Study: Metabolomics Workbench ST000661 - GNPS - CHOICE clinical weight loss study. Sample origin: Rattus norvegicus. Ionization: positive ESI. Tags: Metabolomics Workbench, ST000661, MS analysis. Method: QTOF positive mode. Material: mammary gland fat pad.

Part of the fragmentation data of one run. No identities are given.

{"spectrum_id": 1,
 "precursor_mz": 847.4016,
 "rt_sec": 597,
 "mz_array": [263.2364, 545.4543, 546.4578, 547.4686, 548.4753, 549.4784, 550.4850, 551.4907, 571.4754, 572.4791, 573.4853, 574.4863, 575.4974, 576.5062, 577.5123, 599.4996, 600.5073, 601.5100, 602.5143, 603.5226, 829.7195, 830.7238],
 "intensity_array": [4, 4, 7, 34, 85, 100, 26, 7, 5, 7, 13, 8, 14, 13, 8, 12, 41, 62, 18, 6, 43, 13]}

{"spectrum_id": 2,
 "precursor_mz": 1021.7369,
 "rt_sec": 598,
 "mz_array": [116.9698, 134.9821, 195.0356, 674.5254, 676.5344, 821.5914, 933.7662, 1021.7350],
 "intensity_array": [9, 2, 100, 12, 3, 5, 13, 41]}

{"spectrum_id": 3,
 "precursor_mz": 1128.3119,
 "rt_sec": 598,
 "mz_array": [147.0675, 207.0320, 221.0844, 266.9994, 281.0518, 295.1054, 341.0182, 355.0706, 369.1234, 400.9847, 415.0374, 429.0892, 489.0458, 503.1052, 577.1255, 651.1447, 1095.2628, 1111.2915, 1128.3141],
 "intensity_array": [1, 1, 5, 1, 7, 3, 5, 16, 1, 1, 2, 16, 1, 5, 1, 1, 1, 4, 100]}

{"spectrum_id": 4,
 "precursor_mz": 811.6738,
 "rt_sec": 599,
 "mz_array": [60.0883, 184.0745, 184.0939, 185.0806, 495.4427, 507.4443, 509.4569, 519.4382, 519.4914, 523.4722, 533.4410, 547.4637, 547.4830, 549.4872, 551.5067, 561.4897, 561.5269, 575.5026, 589.5095, 619.6143, 626.5208, 811.6700],
 "intensity_array": [2, 20, 3, 2, 10, 2, 23, 5, 2, 2, 4, 5, 2, 1, 4, 12, 4, 9, 9, 2, 7, 100]}

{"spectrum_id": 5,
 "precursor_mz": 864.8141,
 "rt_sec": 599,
 "mz_array": [262.2526, 264.2673, 364.3543, 524.4782, 542.5027, 549.4917, 551.5071, 577.5185, 583.4683, 584.4624, 584.5748, 591.4872, 599.5134, 600.5044, 605.5471, 610.5981, 612.5955, 831.6981, 853.7208, 861.9409, 862.0596, 864.8135],
 "intensity_array": [17, 1, 2, 1, 1, 2, 1, 13, 1, 1, 17, 1, 1, 1, 9, 1, 1, 1, 2, 1, 1, 100]}

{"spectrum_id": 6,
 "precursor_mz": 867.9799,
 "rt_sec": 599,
 "mz_array": [262.2502, 262.2581, 263.2723, 313.2740, 523.4568, 552.5114, 575.5049, 578.5206, 579.5219, 580.5298, 585.5651, 611.4879, 613.4824, 849.6683, 849.7136, 850.7652, 850.7994, 864.7107],
 "intensity_array": [14, 47, 14, 15, 19, 70, 41, 77, 20, 46, 21, 79, 47, 50, 50, 99, 25, 100]}

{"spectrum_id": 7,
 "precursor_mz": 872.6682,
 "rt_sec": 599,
 "mz_array": [261.2210, 262.2241, 263.2360, 338.2769, 571.4721, 572.4731, 573.4843, 574.4908, 575.4950, 576.5059, 577.5082, 597.4849, 598.4897, 599.4957, 600.5057, 601.5090, 602.5203, 603.5223, 837.7228, 854.7242, 855.7332, 869.9924],
 "intensity_array": [3, 3, 5, 3, 3, 10, 36, 84, 100, 37, 40, 9, 32, 49, 37, 47, 7, 9, 9, 4, 73, 4]}

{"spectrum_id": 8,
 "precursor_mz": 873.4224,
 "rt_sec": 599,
 "mz_array": [261.2206, 262.2269, 263.2372, 572.4833, 573.4824, 574.4918, 575.4930, 576.5020, 577.5096, 577.5445, 597.4883, 598.4943, 599.4955, 600.5075, 601.5071, 602.5129, 602.5306, 603.5277, 837.7250, 855.7303, 856.7350, 869.9707],
 "intensity_array": [5, 4, 5, 6, 37, 93, 100, 47, 44, 4, 14, 24, 50, 43, 44, 8, 8, 11, 8, 40, 22, 7]}

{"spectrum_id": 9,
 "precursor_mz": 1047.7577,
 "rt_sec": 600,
 "mz_array": [116.9694, 168.9831, 195.0366, 599.4972, 621.4872, 925.7138, 925.7702, 1047.7554],
 "intensity_array": [10, 3, 100, 4, 3, 14, 6, 37]}

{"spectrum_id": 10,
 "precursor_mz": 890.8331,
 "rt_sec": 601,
 "mz_array": [262.2515, 337.2773, 543.4739, 547.4803, 575.5010, 577.5040, 577.5239, 597.4843, 599.5007, 603.5320, 603.5543, 605.5422, 610.5900, 610.6304, 612.6065, 617.5029, 617.5234, 634.6161, 873.7422, 879.7461, 887.9973, 890.8220],
 "intensity_array": [9, 1, 2, 1, 9, 2, 3, 2, 10, 11, 2, 2, 8, 2, 6, 2, 2, 3, 5, 21, 2, 100]}

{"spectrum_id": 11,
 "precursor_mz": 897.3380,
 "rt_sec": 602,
 "mz_array": [261.2215, 263.2374, 337.2737, 597.4860, 599.5016, 601.5156, 861.7303, 879.7401],
 "intensity_array": [2, 5, 4, 15, 100, 17, 4, 32]}

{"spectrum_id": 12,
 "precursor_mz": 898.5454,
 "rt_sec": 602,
 "mz_array": [263.2369, 264.2404, 337.2738, 597.4865, 598.4893, 599.5007, 600.5052, 601.5085, 602.5202, 603.5225, 863.7380, 880.7441, 881.7470, 895.9197],
 "intensity_array": [3, 2, 2, 4, 10, 48, 100, 68, 12, 9, 4, 17, 44, 2]}

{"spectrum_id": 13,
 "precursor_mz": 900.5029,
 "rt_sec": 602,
 "mz_array": [263.2368, 264.2373, 338.2761, 339.2798, 598.4859, 599.4979, 600.5037, 601.5076, 602.5109, 603.5210, 604.5288, 863.7534, 864.7447, 881.7474, 882.7460, 883.7479, 898.7726],
 "intensity_array": [4, 2, 2, 2, 5, 25, 71, 100, 81, 30, 9, 5, 3, 6, 40, 21, 6]}

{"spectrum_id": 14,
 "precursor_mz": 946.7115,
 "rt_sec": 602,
 "mz_array": [263.2373, 295.2420, 313.2528, 337.2736, 599.5013, 601.5160, 623.4996, 625.5164, 647.4990, 649.5164, 911.7443, 929.7569, 943.7814],
 "intensity_array": [3, 3, 6, 6, 100, 14, 3, 10, 5, 51, 2, 26, 3]}

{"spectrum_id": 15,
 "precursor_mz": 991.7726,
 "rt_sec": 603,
 "mz_array": [217.1957, 223.0760, 245.2297, 313.2522, 337.2776, 341.0175, 355.0674, 356.0655, 371.1000, 431.1024, 597.5884, 599.5006, 601.5155, 623.4876, 625.5216, 647.5029, 649.5192, 929.7476, 946.7684, 956.8653, 974.6880, 991.7831],
 "intensity_array": [5, 4, 5, 7, 8, 12, 7, 7, 12, 5, 6, 100, 18, 6, 9, 5, 69, 7, 6, 8, 5, 30]}

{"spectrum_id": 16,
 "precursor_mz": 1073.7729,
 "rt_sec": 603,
 "mz_array": [116.9694, 195.0363, 1073.7634],
 "intensity_array": [8, 100, 46]}

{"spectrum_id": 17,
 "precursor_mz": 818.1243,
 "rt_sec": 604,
 "mz_array": [184.0726, 264.2674, 265.2681, 266.2699, 356.0634, 519.4374, 520.4410, 559.5686, 560.5601, 561.5591, 575.4902, 577.5071, 589.5936],
 "intensity_array": [42, 80, 100, 30, 12, 56, 70, 44, 15, 44, 44, 59, 30]}

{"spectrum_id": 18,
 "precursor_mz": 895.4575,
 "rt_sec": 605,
 "mz_array": [149.1370, 175.1521, 263.2566, 265.2661, 287.2331, 523.4461, 549.4855, 574.4890, 575.5009, 577.4969, 599.5031, 601.5008, 601.5232, 602.5097, 603.5264, 611.5956, 613.4729, 614.5198, 622.4867, 877.7234, 878.7321, 879.7251],
 "intensity_array": [6, 7, 10, 4, 9, 9, 15, 9, 100, 28, 62, 6, 10, 9, 13, 9, 19, 6, 13, 15, 15, 51]}

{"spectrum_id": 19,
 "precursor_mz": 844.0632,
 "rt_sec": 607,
 "mz_array": [262.2503, 263.2551, 264.2598, 265.2628, 265.2803, 545.4551, 546.4644, 549.4636, 563.5142, 576.4969, 584.7292, 585.5698, 586.5831, 587.4590, 587.5823, 601.5237, 613.6017, 614.6212, 615.6259, 825.6621, 825.6982, 825.7498],
 "intensity_array": [54, 100, 62, 20, 9, 17, 35, 13, 9, 9, 18, 20, 66, 36, 66, 79, 14, 83, 25, 29, 40, 32]}

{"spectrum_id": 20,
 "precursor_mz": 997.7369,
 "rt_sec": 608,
 "mz_array": [116.9691, 116.9772, 135.1161, 195.0358, 195.0587, 339.2961, 600.4951, 601.4918, 649.5195, 649.5372, 650.5164, 652.5397, 653.5488, 654.5497, 951.7404, 980.7821],
 "intensity_array": [10, 2, 3, 100, 4, 5, 9, 7, 36, 13, 81, 34, 7, 5, 29, 24]}

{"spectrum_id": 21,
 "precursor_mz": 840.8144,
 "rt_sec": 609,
 "mz_array": [184.0790, 262.2539, 264.2657, 264.2773, 419.4174, 490.4971, 564.5055, 575.4911, 584.5728, 603.5264, 612.6027, 612.6410, 655.5643, 822.6538, 829.7250, 840.8162],
 "intensity_array": [2, 25, 4, 2, 2, 1, 1, 1, 13, 2, 16, 4, 8, 4, 3, 100]}

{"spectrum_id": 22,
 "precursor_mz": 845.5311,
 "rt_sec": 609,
 "mz_array": [262.2526, 264.2560, 277.2111, 547.4761, 548.4799, 549.4968, 573.4949, 573.5723, 575.5086, 600.4980, 601.5018, 601.5278, 828.7542],
 "intensity_array": [43, 5, 5, 41, 62, 82, 100, 21, 81, 21, 43, 36, 17]}

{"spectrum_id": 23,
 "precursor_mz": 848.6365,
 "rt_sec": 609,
 "mz_array": [263.2362, 547.4724, 548.4718, 549.4811, 550.4894, 551.4921, 552.5112, 553.5095, 573.4844, 574.4901, 575.4949, 576.5064, 577.5103, 578.5206, 579.5270, 601.5181, 602.5228, 603.5239, 604.5430, 605.5359, 813.7183, 831.7317],
 "intensity_array": [5, 20, 57, 79, 93, 88, 5, 7, 20, 72, 100, 61, 59, 5, 7, 12, 59, 64, 4, 3, 6, 30]}

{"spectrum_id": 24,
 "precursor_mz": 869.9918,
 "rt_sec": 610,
 "mz_array": [95.0887, 261.2208, 261.2379, 262.2511, 262.2671, 263.2577, 264.2625, 277.2228, 575.5114, 577.5250, 586.5860, 588.6051, 589.4730, 589.6168, 613.4708, 613.4838, 614.6083, 851.7006],
 "intensity_array": [18, 10, 5, 15, 5, 48, 48, 31, 52, 22, 30, 8, 15, 38, 46, 23, 54, 100]}

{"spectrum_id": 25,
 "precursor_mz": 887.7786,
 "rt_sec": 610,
 "mz_array": [121.1021, 123.1175, 135.1180, 239.2365, 245.2266, 263.2369, 313.2728, 319.2617, 337.2715, 525.4636, 543.4727, 573.4855, 575.4998, 576.5156, 577.5140, 597.5888, 599.4985, 601.5149, 607.5259, 837.7260, 855.7333, 887.7695],
 "intensity_array": [4, 4, 4, 8, 8, 18, 11, 6, 10, 7, 8, 52, 100, 8, 16, 6, 93, 59, 4, 5, 27, 68]}

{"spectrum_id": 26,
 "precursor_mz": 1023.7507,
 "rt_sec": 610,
 "mz_array": [116.9656, 168.9820, 195.0363, 195.0569, 389.3082, 1023.7563],
 "intensity_array": [10, 3, 100, 9, 4, 5]}

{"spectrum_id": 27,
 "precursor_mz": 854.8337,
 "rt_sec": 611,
 "mz_array": [262.2529, 264.2693, 378.3727, 535.4660, 537.4845, 537.5118, 561.4799, 563.4928, 575.5037, 577.5092, 598.5890, 598.6250, 600.6032, 616.6017, 626.6461, 852.0917, 854.8300],
 "intensity_array": [17, 2, 2, 1, 3, 1, 3, 1, 3, 1, 15, 1, 1, 1, 1, 1, 100]}

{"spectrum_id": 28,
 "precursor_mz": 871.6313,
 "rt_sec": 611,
 "mz_array": [263.2370, 313.2697, 345.3102, 523.4538, 524.4725, 524.4860, 552.5014, 573.4837, 574.4946, 575.5035, 576.4934, 577.5219, 597.5180, 598.5046, 599.5024, 601.5149, 603.5311, 626.5123, 837.7388, 854.7361, 855.7120, 855.7383],
 "intensity_array": [4, 13, 7, 10, 5, 9, 9, 13, 16, 100, 5, 6, 5, 9, 79, 12, 4, 7, 5, 15, 17, 72]}

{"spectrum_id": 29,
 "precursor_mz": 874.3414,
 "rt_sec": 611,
 "mz_array": [263.2381, 573.4877, 574.4894, 575.5023, 576.5062, 577.5143, 578.5194, 599.5019, 600.5063, 601.5141, 602.5203, 838.7352, 856.7453, 857.7556],
 "intensity_array": [3, 5, 9, 51, 100, 5, 4, 27, 65, 5, 7, 3, 33, 2]}

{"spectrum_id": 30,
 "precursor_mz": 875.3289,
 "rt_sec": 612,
 "mz_array": [263.2371, 264.2399, 573.4850, 574.4934, 575.4991, 576.5052, 577.5078, 578.5186, 579.5254, 599.5023, 600.5039, 601.5075, 602.5192, 603.5242, 839.7460, 857.7463, 858.7531, 872.0005, 873.7798],
 "intensity_array": [3, 3, 2, 12, 34, 100, 100, 6, 4, 14, 59, 69, 8, 7, 4, 50, 4, 5, 2]}
